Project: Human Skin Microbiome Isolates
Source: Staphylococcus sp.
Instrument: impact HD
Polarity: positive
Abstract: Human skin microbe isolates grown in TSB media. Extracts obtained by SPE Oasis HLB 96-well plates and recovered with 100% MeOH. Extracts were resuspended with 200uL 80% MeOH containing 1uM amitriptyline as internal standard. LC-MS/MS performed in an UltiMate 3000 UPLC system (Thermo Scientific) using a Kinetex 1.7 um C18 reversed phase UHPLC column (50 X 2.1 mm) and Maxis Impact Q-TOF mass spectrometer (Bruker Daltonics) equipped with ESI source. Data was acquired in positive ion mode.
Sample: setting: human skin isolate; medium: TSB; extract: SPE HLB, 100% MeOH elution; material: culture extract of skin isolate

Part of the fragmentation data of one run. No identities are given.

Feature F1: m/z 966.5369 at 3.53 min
360.1839(999)
361.1869(223)
508.2740(200)
409.2026(180)
263.1265(172)
607.3446(72)
381.2066(64)
509.2773(57)
480.2787(50)
410.2060(39)
459.2556(32)
169.1142(32)
362.1896(31)
264.1298(29)
310.1302(27)
608.3474(26)
197.1115(22)

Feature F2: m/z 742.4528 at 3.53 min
211.1281(999)
441.3022(839)
183.1312(810)
155.0612(522)
324.2183(431)
742.4522(348)
231.1555(337)
512.2841(302)
625.3696(293)
484.2884(273)
399.1968(271)
442.3058(257)
284.1278(251)
302.1393(249)
127.0638(198)
371.2027(169)
597.3751(159)
245.1139(148)
626.3724(141)
217.1181(139)
212.1312(137)
370.2054(121)
513.2869(116)
120.0575(108)
274.1431(91)
325.2225(90)
485.2904(88)
70.0361(80)

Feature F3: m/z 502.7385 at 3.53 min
502.7377(999)
120.0575(804)
429.2021(750)
429.7029(564)
407.1865(547)
167.0623(400)
420.1991(331)
407.6891(271)
480.7249(227)
358.6595(197)
287.1274(187)
420.6993(180)
70.0364(176)
396.6951(170)
371.6692(155)
430.2031(143)
263.1248(142)
380.6750(132)
323.1606(130)
474.2003(127)
493.7331(119)
397.1957(104)
498.7260(98)
420.1505(91)
408.1900(91)
398.1841(89)
384.1848(89)
381.1767(84)

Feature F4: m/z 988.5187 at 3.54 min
988.5184(999)
360.1837(209)
361.1878(60)
263.1253(46)
960.4561(45)
189.0699(33)
841.4465(30)
508.2744(28)
961.4562(27)
409.2010(24)
944.4841(20)
120.0579(20)
86.0689(19)
171.0568(19)
227.0884(15)
244.1166(15)
155.0622(15)
226.1027(14)
509.2806(14)
70.0360(13)
410.2065(12)
129.0794(11)
136.0530(11)
207.0955(11)
229.1380(10)
480.2770(10)
962.4662(10)
607.3437(10)

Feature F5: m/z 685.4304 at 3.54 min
183.1311(999)
211.1282(982)
185.1469(835)
231.1553(810)
86.0691(580)
441.3017(500)
245.1146(407)
324.2185(394)
510.7992(393)
213.1436(348)
511.3017(297)
217.1174(267)
404.7204(253)
70.0359(248)
229.1386(195)
169.1148(190)
461.2643(187)
342.1718(175)
455.2612(161)
212.1300(155)
442.3055(149)
567.3441(149)
462.2715(143)
405.2203(142)
685.4276(141)
448.2747(138)
568.3470(136)
155.0615(126)

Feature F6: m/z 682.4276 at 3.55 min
231.1553(999)
185.1472(941)
510.7991(735)
86.0693(645)
211.1282(632)
183.1314(613)
229.1398(590)
511.3003(522)
441.3005(484)
213.1433(420)
567.3428(417)
567.8441(331)
324.2191(322)
404.7202(316)
462.2705(287)
70.0359(285)
461.2652(266)
568.3463(179)
624.3870(179)
553.3469(174)
461.7665(165)
623.8857(164)
245.1142(163)
511.8015(158)
405.2206(148)
517.8060(144)
448.2746(137)
496.8022(134)

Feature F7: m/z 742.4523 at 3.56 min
211.1280(999)
183.1313(802)
441.3024(790)
155.0613(611)
324.2188(399)
231.1555(343)
625.3704(307)
742.4485(306)
189.0696(276)
512.2840(276)
229.1396(274)
399.1964(267)
169.1144(247)
284.1278(246)
442.3055(228)
484.2876(228)
302.1396(224)
597.3726(178)
127.0631(170)
70.0363(167)
626.3735(165)
245.1142(158)
120.0572(153)
212.1312(142)
86.0693(140)
217.1175(131)
371.2020(130)
263.1266(123)

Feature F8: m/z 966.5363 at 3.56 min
360.1836(999)
361.1866(194)
263.1261(180)
508.2744(174)
409.2021(151)
607.3428(73)
509.2755(66)
381.2083(42)
480.2785(37)
410.2076(36)
120.0567(31)
459.2579(31)
264.1304(31)
608.3483(28)
171.0582(27)
169.1146(26)
310.1290(26)
362.1916(24)
197.1104(22)

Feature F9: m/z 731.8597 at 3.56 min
263.1260(999)
226.1402(194)
264.1296(186)
217.1186(147)
714.3832(142)
166.0669(140)
70.0360(130)
120.0572(111)
129.0802(91)
622.0303(89)
326.1595(83)
360.1828(80)
86.0690(79)
340.1241(79)
169.1148(73)
136.0541(73)
189.0692(69)
715.3856(61)
171.0575(59)
209.0768(56)
245.1157(56)
644.0098(50)
155.0623(48)
197.1119(47)
130.9790(47)
487.1977(47)
392.1749(46)
459.2014(45)

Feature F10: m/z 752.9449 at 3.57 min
360.1836(999)
263.1262(332)
361.1865(252)
264.1296(61)
751.4379(54)
638.3515(41)
362.1888(36)
211.1279(32)
459.2552(30)
308.1871(24)
195.0950(24)
70.0358(23)
183.1308(21)
409.2383(20)
197.1117(20)

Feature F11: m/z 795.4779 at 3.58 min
795.4768(999)
231.1555(696)
280.1543(507)
441.3019(501)
211.1283(414)
393.2422(370)
183.1313(353)
326.1612(346)
86.0691(319)
439.2502(290)
227.0879(278)
680.8943(278)
199.0912(271)
680.3927(271)
478.2629(245)
308.1511(240)
209.0755(230)
737.4360(228)
736.9359(224)
566.3174(211)
421.2388(208)
496.2729(182)
324.2189(177)
70.0361(176)
169.1141(168)
614.8451(164)
566.8168(163)
442.3050(156)

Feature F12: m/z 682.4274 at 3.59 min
231.1560(999)
441.3022(869)
185.1472(738)
510.7996(738)
211.1279(730)
86.0694(728)
183.1314(696)
360.1839(667)
511.3004(539)
213.1442(538)
229.1407(521)
263.1263(508)
324.2184(455)
70.0359(369)
567.3405(347)
567.8425(331)
461.2638(318)
404.7207(278)
245.1150(250)
462.2726(248)
197.1105(240)
169.1138(223)
623.8858(217)
217.1181(204)
511.8026(193)
120.0573(183)
568.3461(179)
461.7665(178)
